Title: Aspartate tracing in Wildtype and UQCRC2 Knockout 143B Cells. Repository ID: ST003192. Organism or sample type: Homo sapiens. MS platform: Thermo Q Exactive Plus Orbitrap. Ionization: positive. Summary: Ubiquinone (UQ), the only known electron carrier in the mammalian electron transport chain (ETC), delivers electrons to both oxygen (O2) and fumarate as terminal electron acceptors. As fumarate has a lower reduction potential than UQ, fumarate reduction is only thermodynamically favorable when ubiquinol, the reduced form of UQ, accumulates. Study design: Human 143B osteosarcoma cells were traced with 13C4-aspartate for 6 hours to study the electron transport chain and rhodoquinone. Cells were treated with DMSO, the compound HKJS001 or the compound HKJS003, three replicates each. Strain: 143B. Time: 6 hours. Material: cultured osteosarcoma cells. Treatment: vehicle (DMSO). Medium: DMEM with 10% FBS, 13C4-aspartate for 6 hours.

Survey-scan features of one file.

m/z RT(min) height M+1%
295.226 15.42 3.6e4 -
418.379 15.42 3.6e4 -
269.247 15.42 3.5e4 -
304.175 15.42 3.3e4 -
206.190 15.42 3.1e4 -
178.086 15.42 3.1e4 -
118.069 15.42 2.7e4 -
198.128 15.44 4.6e4 -
90.055 15.44 4.0e4 -
97.040 15.44 4.0e4 -
202.122 15.44 3.4e4 -
90.080 15.44 3.4e4 -
122.060 15.44 3.4e4 -
102.055 15.44 3.3e4 -
99.092 15.44 2.9e4 -
165.102 15.44 2.9e4 -
91.095 15.47 4.0e4 -
171.101 15.49 6.2e4 -
183.095 15.49 4.0e4 -
115.131 15.49 3.9e4 -
101.071 15.49 3.2e4 -
197.117 15.54 3.9e4 -
160.116 15.54 3.6e4 -
197.153 15.54 3.4e4 -
74.095 15.56 7.6e4 -
185.117 15.56 4.1e4 -
92.058 15.56 3.9e4 -
335.278 15.56 3.0e4 -
143.081 15.56 2.8e4 -
283.190 15.56 2.8e4 -
203.993 15.56 2.8e4 -
138.102 15.59 3.7e4 -
115.076 15.59 3.1e4 -
136.087 15.59 2.9e4 -
171.101 15.61 5.1e4 -
212.109 15.61 3.2e4 -
282.279 15.61 2.3e4 -
176.093 15.64 3.7e4 -
124.041 15.66 1.6e5 -
221.931 15.66 4.0e4 -
173.165 15.66 3.3e4 -
82.066 15.68 2.9e4 -
159.065 15.71 4.0e4 -
241.216 15.71 3.9e4 -
153.102 15.71 3.0e4 -
364.227 15.73 2.8e4 -
122.060 15.73 2.8e4 -
155.118 15.73 2.5e4 -
171.101 15.76 4.9e4 -
115.075 15.76 3.2e4 -
255.195 15.76 2.8e4 -
206.190 15.76 2.7e4 -
227.154 15.78 3.4e4 -
294.206 15.81 3.4e4 -
281.247 15.83 3.7e4 -
288.195 15.83 3.3e4 -
214.216 15.83 3.1e4 -
214.159 15.83 3.0e4 -
444.404 15.83 2.9e4 -
211.133 15.85 3.7e4 -
127.123 15.85 3.6e4 -
110.097 15.85 3.5e4 -
171.101 15.88 4.9e4 -
105.034 15.88 3.2e4 -
178.086 15.90 3.2e4 -
274.216 15.90 3.2e4 -
141.138 15.90 2.9e4 -
147.113 15.93 4.2e4 -
160.116 15.93 3.6e4 -
212.081 15.93 2.9e4 -
123.051 15.95 3.7e4 -
235.117 15.95 2.9e4 -
225.148 15.95 2.8e4 -
212.085 15.98 8.6e4 -
192.102 15.98 3.8e4 -
255.195 15.98 3.1e4 -
344.227 15.98 3.0e4 -
283.190 15.98 2.6e4 -
251.185 16.00 3.6e4 -
115.131 16.00 3.1e4 -
238.167 16.02 4.0e4 -
211.096 16.02 3.6e4 -
179.106 16.02 3.5e4 -
120.066 16.02 3.1e4 -
114.066 16.05 3.6e4 -
312.165 16.05 3.4e4 -
304.175 16.07 3.6e4 -
364.227 16.07 3.3e4 -
146.154 16.07 2.9e4 -
229.143 16.07 2.8e4 -
208.169 16.07 2.7e4 -
197.153 16.10 3.7e4 -
75.103 16.10 3.2e4 -
202.122 16.10 3.1e4 -
213.148 16.10 3.1e4 -
122.071 16.12 3.9e4 -
206.190 16.15 3.4e4 -
226.216 16.15 2.8e4 -
351.937 16.15 2.8e4 -
101.096 16.15 2.7e4 -
243.185 16.17 3.3e4 -
313.934 16.19 2.7e4 -
179.106 16.22 3.6e4 -
358.233 16.22 3.3e4 -
299.257 16.22 3.3e4 -
288.195 16.22 2.8e4 -
198.112 16.24 3.3e4 -
173.165 16.27 4.0e4 -
167.118 16.27 2.8e4 -
183.028 16.27 2.6e4 -
235.117 16.37 3.2e4 -
137.025 16.37 2.5e4 -
